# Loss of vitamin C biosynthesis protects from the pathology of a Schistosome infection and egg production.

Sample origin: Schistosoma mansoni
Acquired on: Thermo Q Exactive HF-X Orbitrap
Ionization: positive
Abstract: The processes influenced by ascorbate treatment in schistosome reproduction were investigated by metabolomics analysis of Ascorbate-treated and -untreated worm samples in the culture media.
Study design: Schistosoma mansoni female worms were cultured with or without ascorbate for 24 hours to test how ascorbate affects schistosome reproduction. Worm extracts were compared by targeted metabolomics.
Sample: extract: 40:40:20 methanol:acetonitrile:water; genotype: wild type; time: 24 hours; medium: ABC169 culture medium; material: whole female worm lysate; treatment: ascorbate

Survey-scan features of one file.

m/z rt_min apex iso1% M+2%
783.571 9.00 1.4e5 - -
465.181 9.00 1.4e5 - -
714.829 9.00 1.3e5 - -
195.122 9.00 1.0e5 - -
832.037 9.00 1.0e5 - -
117.102 9.00 1.0e5 - -
834.598 9.00 9.6e4 - -
157.097 9.00 9.0e4 - -
803.929 9.00 8.8e4 - -
425.042 9.00 8.6e4 - -
248.058 9.00 8.6e4 - -
963.362 9.00 8.5e4 - -
338.101 9.00 8.3e4 - -
156.065 9.00 8.1e4 - -
185.092 9.00 7.2e4 - -
236.148 9.00 6.9e4 - -
257.148 9.00 6.1e4 - -
335.118 9.00 5.4e4 - -
138.055 9.01 1.7e6 7 -
630.068 9.01 6.1e5 19 -
96.044 9.01 5.3e5 - -
346.125 9.01 5.1e5 - -
508.169 9.01 2.2e5 - -
338.075 9.01 1.7e5 - -
1035.115 9.01 1.5e5 - -
652.050 9.01 1.5e5 - -
625.113 9.01 1.3e5 - -
350.015 9.01 1.2e5 - -
116.094 9.01 9.5e4 - -
422.034 9.01 8.7e4 - -
100.021 9.01 8.6e4 - -
159.076 9.01 8.1e4 - -
272.017 9.01 8.1e4 - -
349.016 9.01 5.9e4 - -
342.139 9.03 9.3e5 14 -
405.008 9.03 2.9e5 - -
132.065 9.03 2.6e5 - -
98.060 9.03 1.9e5 - -
108.044 9.03 1.1e5 - -
212.084 9.03 7.9e4 - -
802.829 9.03 7.0e4 - -
111.044 9.03 6.7e4 - -
179.063 9.03 5.1e4 - -
162.076 9.05 3.4e5 - -
160.060 9.05 3.0e5 - -
209.128 9.05 1.4e5 - -
838.629 9.05 6.3e4 - -
382.043 9.05 5.2e4 - -
186.076 9.07 1.1e6 - -
144.065 9.07 5.6e5 - -
212.153 9.07 1.8e5 - -
496.140 9.07 1.7e5 - -
191.066 9.07 1.6e5 - -
428.043 9.09 6.4e5 - -
253.008 9.09 2.2e5 - -
231.026 9.09 2.0e5 - -
804.433 9.09 1.2e5 - -
219.097 9.09 7.2e4 - -
645.958 9.09 6.0e4 - -
134.117 9.11 2.1e5 - -
451.166 9.11 1.9e5 - -
230.139 9.11 1.9e5 - -
397.144 9.11 1.8e5 - -
111.091 9.11 1.1e5 - -
466.995 9.11 1.1e5 - -
888.444 9.11 1.0e5 - -
428.064 9.11 9.6e4 - -
206.077 9.11 9.1e4 - -
168.068 9.11 8.2e4 - -
611.976 9.11 7.6e4 - -
279.092 9.11 7.5e4 - -
962.867 9.13 2.2e5 - -
427.875 9.13 2.1e5 96 -
212.039 9.13 2.0e5 - -
248.052 9.13 1.6e5 - -
319.160 9.13 1.6e5 - -
962.960 9.13 1.6e5 - -
811.601 9.13 1.5e5 - -
875.787 9.13 1.5e5 - -
349.073 9.13 9.8e4 - -
309.165 9.13 7.9e4 - -
428.088 9.13 7.8e4 - -
259.113 9.13 7.6e4 - -
373.097 9.13 6.9e4 - -
77.872 9.13 6.2e4 - -
855.064 9.15 1.9e6 20 7
291.129 9.15 8.3e5 11 -
506.012 9.15 3.1e5 - -
107.007 9.15 2.3e5 - -
212.152 9.15 2.1e5 - -
140.010 9.15 1.9e5 - -
547.981 9.15 1.9e5 - -
951.153 9.15 1.5e5 - -
266.115 9.15 1.4e5 - -
788.614 9.15 1.2e5 - -
424.155 9.15 1.2e5 - -
510.026 9.15 1.2e5 - -
107.009 9.15 1.1e5 - -
488.001 9.15 1.0e5 - -
167.048 9.15 9.6e4 - -
227.158 9.15 9.2e4 - -
167.081 9.15 7.4e4 - -
260.053 9.15 5.7e4 - -
465.991 9.17 1.0e6 - -
349.053 9.17 8.0e5 9 -
137.045 9.17 6.9e5 - -
491.031 9.17 6.7e5 26 16
98.984 9.17 5.9e5 - -
639.123 9.17 5.8e5 20 -
877.046 9.17 4.9e5 38 -
212.089 9.17 3.5e5 - -
278.063 9.17 2.8e5 - -
212.090 9.17 2.5e5 - -
487.973 9.17 2.5e5 - -
963.162 9.17 2.4e5 - -
688.064 9.17 1.9e5 - -
893.018 9.17 1.9e5 - -
199.180 9.17 1.7e5 - -
876.064 9.17 1.4e5 - -
875.970 9.17 1.0e5 - -
203.006 9.17 1.0e5 - -
185.091 9.17 1.0e5 - -
116.068 9.17 9.7e4 - -
119.035 9.17 8.8e4 - -
899.027 9.17 7.7e4 - -
532.009 9.17 7.0e4 - -
391.282 9.17 6.6e4 - -
192.032 9.19 4.9e5 - -
212.100 9.19 3.9e5 - -
212.037 9.19 2.3e5 - -
963.466 9.19 1.7e5 - -
362.130 9.19 1.5e5 - -
224.127 9.19 1.4e5 - -
127.123 9.19 1.2e5 - -
776.082 9.19 1.1e5 - -
146.027 9.19 1.1e5 - -
252.143 9.19 1.0e5 - -
202.107 9.19 1.0e5 - -
454.032 9.19 8.8e4 - -
116.048 9.19 8.7e4 - -
950.594 9.19 8.3e4 - -
109.101 9.19 6.8e4 - -
360.149 9.19 5.7e4 - -
212.111 9.19 5.5e4 - -
212.089 9.21 4.0e5 - -
963.264 9.21 2.2e5 - -
963.062 9.21 2.0e5 - -
118.084 9.21 1.7e5 - -
371.035 9.21 1.5e5 - -
123.080 9.21 9.3e4 - -
428.067 9.21 8.1e4 - -
761.586 9.21 7.6e4 - -
143.081 9.21 7.4e4 - -
206.991 9.21 7.1e4 - -
875.602 9.22 1.3e5 - -
590.423 9.22 1.1e5 - -
111.044 9.22 1.0e5 - -
118.064 9.22 9.4e4 - -
467.989 9.22 8.3e4 - -
222.054 9.22 6.8e4 - -
211.107 9.22 6.3e4 - -
136.075 9.22 5.9e4 - -
90.071 9.22 5.6e4 - -
109.028 9.24 1.8e6 - -
471.999 9.24 3.2e5 - -
710.047 9.24 1.5e5 - -
74.061 9.24 1.0e5 - -
207.005 9.24 9.8e4 - -
407.165 9.24 7.4e4 - -
87.044 9.24 6.2e4 - -
262.139 9.26 3.1e5 - -
875.511 9.26 1.8e5 - -
937.398 9.26 1.1e5 - -
212.078 9.26 9.6e4 - -
183.061 9.26 9.1e4 - -
331.053 9.26 8.3e4 - -
228.231 9.26 6.2e4 - -
337.171 9.26 4.7e4 - -
290.145 9.28 2.6e5 - -
81.033 9.28 1.3e5 - -
365.104 9.28 9.1e4 - -
262.050 9.28 7.5e4 - -
149.071 9.28 6.1e4 - -
170.096 9.28 5.1e4 - -
118.088 9.30 2.1e5 - -
212.043 9.30 1.6e5 - -
469.201 9.30 1.4e5 58 -
483.182 9.30 1.3e5 - -
133.060 9.30 1.0e5 - -
278.880 9.30 1.0e5 - -
352.116 9.30 9.3e4 - -
239.138 9.30 7.0e4 - -
136.087 9.30 6.8e4 - -
243.026 9.32 1.3e6 6 -
261.036 9.32 4.5e5 - -
304.161 9.32 3.5e5 14 -
142.948 9.32 2.2e5 - -
428.097 9.32 1.1e5 - -
316.082 9.32 1.0e5 - -
963.664 9.32 9.2e4 - -
82.052 9.32 8.6e4 - -
87.092 9.32 7.8e4 - -
155.154 9.32 7.1e4 - -
169.096 9.32 5.6e4 - -
219.005 9.34 9.5e5 7 -
449.075 9.34 1.8e5 - -
158.921 9.34 1.7e5 - -
152.047 9.34 1.4e5 - -
419.187 9.34 1.1e5 - -
1005.469 9.34 8.8e4 - -
76.076 9.34 8.2e4 - -
128.107 9.34 6.9e4 - -
284.221 9.34 6.8e4 - -
168.067 9.34 6.3e4 - -
88.039 9.34 4.8e4 - -
83.048 9.34 4.5e4 - -
237.015 9.36 3.8e5 - -
273.036 9.36 2.2e5 - -
276.154 9.36 1.4e5 - -
105.042 9.36 1.1e5 - -
139.038 9.36 7.5e4 - -
164.930 9.36 7.1e4 - -
350.984 9.36 6.3e4 - -
158.153 9.36 6.2e4 - -
483.013 9.36 6.0e4 - -
313.028 9.38 2.4e5 - -
156.072 9.38 1.2e5 - -
120.080 9.38 9.4e4 - -
888.191 9.38 8.0e4 - -
329.002 9.38 7.2e4 - -
303.047 9.40 2.2e5 - -
492.007 9.40 7.2e4 - -
298.052 9.40 7.1e4 - -
377.165 9.42 8.4e4 - -
643.448 9.42 7.7e4 - -
343.039 9.42 7.7e4 - -
180.903 9.42 6.8e4 - -
427.094 9.43 1.0e6 - -
234.076 9.43 1.0e6 9 -
126.102 9.43 1.5e5 - -
277.092 9.43 1.1e5 - -
602.238 9.43 1.1e5 - -
150.058 9.43 1.1e5 - -
124.039 9.43 1.0e5 - -
715.054 9.43 9.3e4 - -
252.048 9.43 8.2e4 - -
391.283 9.43 6.0e4 - -
236.148 9.43 5.6e4 - -
663.452 9.43 4.4e4 - -
110.093 9.43 4.3e4 - -
88.076 9.45 1.8e6 - -
158.165 9.45 1.1e5 - -
100.112 9.45 8.4e4 - -
81.070 9.45 7.4e4 - -
87.044 9.45 6.7e4 - -
421.171 9.45 6.1e4 - -
405.171 9.45 5.2e4 - -
178.058 9.45 4.5e4 - -
124.087 9.47 4.4e5 - -
370.073 9.47 3.7e5 - -
79.990 9.47 1.8e5 - -
445.166 9.47 1.2e5 - -
148.096 9.47 9.7e4 - -
251.054 9.47 7.2e4 - -
104.992 9.47 6.3e4 - -
319.071 9.47 6.3e4 - -
331.095 9.47 6.1e4 - -
392.054 9.47 6.0e4 - -
150.112 9.47 4.6e4 - -
616.253 9.49 1.1e5 - -
279.092 9.49 8.5e4 - -
208.990 9.49 5.9e4 - -
212.079 9.49 5.1e4 - -
170.095 9.49 4.9e4 - -
161.092 9.49 4.0e4 - -
118.111 9.51 8.2e4 - -
178.992 9.51 7.9e4 - -
698.251 9.51 4.5e4 - -
156.040 9.53 1.2e5 - -
225.403 9.53 1.1e5 - -
167.081 9.53 9.5e4 - -
216.122 9.53 7.6e4 - -
422.104 9.53 7.1e4 - -
98.984 9.55 1.0e6 - -
330.072 9.55 1.5e5 - -
304.078 9.55 1.2e5 - -
386.129 9.55 9.3e4 - -
272.017 9.55 8.0e4 - -
424.001 9.55 6.9e4 - -
122.056 9.55 5.2e4 - -
128.081 9.55 4.5e4 - -
182.081 9.57 9.7e4 - -
159.076 9.57 8.4e4 - -
376.170 9.57 5.9e4 - -
138.066 9.57 5.4e4 - -
94.045 9.57 5.0e4 - -
167.033 9.57 4.8e4 - -
100.039 9.57 4.8e4 - -
77.861 9.57 4.5e4 - -
136.075 9.57 4.3e4 - -
374.154 9.59 1.9e5 - -
114.073 9.59 7.6e4 - -
626.997 9.59 6.6e4 - -
158.153 9.59 3.7e4 - -
156.113 9.61 1.4e5 - -
127.123 9.61 9.1e4 - -
72.044 9.61 8.5e4 - -
585.266 9.61 7.9e4 - -
269.106 9.61 7.5e4 - -
605.015 9.61 6.6e4 - -
208.008 9.61 5.1e4 - -
353.205 9.61 4.6e4 - -
367.065 9.61 4.6e4 - -
386.046 9.63 5.5e5 11 -
97.028 9.63 2.9e5 - -
402.019 9.63 2.4e5 - -
408.027 9.63 1.3e5 - -
201.983 9.63 1.2e5 - -
665.038 9.63 7.9e4 - -
266.041 9.63 6.9e4 - -
94.065 9.63 4.7e4 - -
152.056 9.65 1.7e6 4 -
278.063 9.65 1.2e6 - -
212.100 9.65 3.8e5 - -
298.992 9.65 3.6e5 - -
426.989 9.65 2.8e5 - -
156.080 9.65 2.7e5 - -
320.974 9.65 2.5e5 - -
560.106 9.65 1.6e5 - -
333.168 9.65 1.1e5 - -
442.963 9.65 8.9e4 - -
611.023 9.65 8.8e4 - -
168.065 9.65 8.2e4 - -
333.057 9.65 5.8e4 - -
405.008 9.66 2.2e6 8 -
283.018 9.66 2.0e6 5 -
207.005 9.66 1.6e6 - -
538.125 9.66 1.0e6 22 6
250.050 9.66 9.0e5 - -
243.026 9.66 7.8e5 - -
261.036 9.66 6.7e5 - -
109.028 9.66 4.2e5 - -
140.010 9.66 4.0e5 - -
422.034 9.66 2.8e5 - -
305.000 9.66 2.5e5 - -
584.264 9.66 2.4e5 - -
89.071 9.66 2.0e5 - -
93.045 9.66 1.7e5 - -
521.064 9.66 1.7e5 - -
963.165 9.66 1.7e5 - -
85.028 9.66 1.7e5 - -
292.636 9.66 1.6e5 - -
808.582 9.66 1.3e5 - -
811.601 9.66 1.1e5 - -
360.139 9.66 1.1e5 - -
373.227 9.66 9.2e4 - -
189.073 9.66 9.1e4 - -
543.046 9.66 8.9e4 - -
193.002 9.66 8.8e4 - -
834.597 9.66 8.8e4 - -
209.153 9.66 7.4e4 - -
109.101 9.66 6.8e4 - -
356.056 9.66 6.3e4 - -
581.002 9.66 6.0e4 - -
198.076 9.66 5.7e4 - -
494.104 9.66 5.2e4 - -
576.080 9.66 5.2e4 - -
584.086 9.68 3.6e5 23 -
589.042 9.68 2.0e5 - -
565.029 9.68 9.0e4 - -
360.995 9.68 8.9e4 - -
156.041 9.68 8.8e4 - -
336.948 9.68 8.8e4 - -
142.086 9.68 6.4e4 - -
154.044 9.68 5.9e4 - -
156.065 9.70 9.2e4 - -
204.044 9.70 8.4e4 - -
144.927 9.72 1.0e5 - -
362.166 9.72 8.9e4 - -
140.107 9.72 7.2e4 - -
125.107 9.74 1.4e5 - -
950.707 9.74 8.3e4 - -
806.567 9.74 8.0e4 - -
298.096 9.74 7.8e4 - -
212.104 9.74 5.0e4 - -
128.953 9.76 9.7e4 - -
875.513 9.76 9.2e4 - -
87.044 9.76 6.6e4 - -
157.073 9.78 1.4e5 - -
170.128 9.78 1.4e5 - -
166.049 9.78 1.3e5 - -
78.956 9.78 1.2e5 - -
354.284 9.78 1.1e5 - -
421.172 9.78 9.0e4 - -
87.092 9.78 7.9e4 - -
239.138 9.78 7.8e4 - -
212.139 9.80 5.9e5 - -
248.010 9.80 3.0e5 - -
109.076 9.80 2.2e5 - -
502.372 9.80 1.8e5 - -
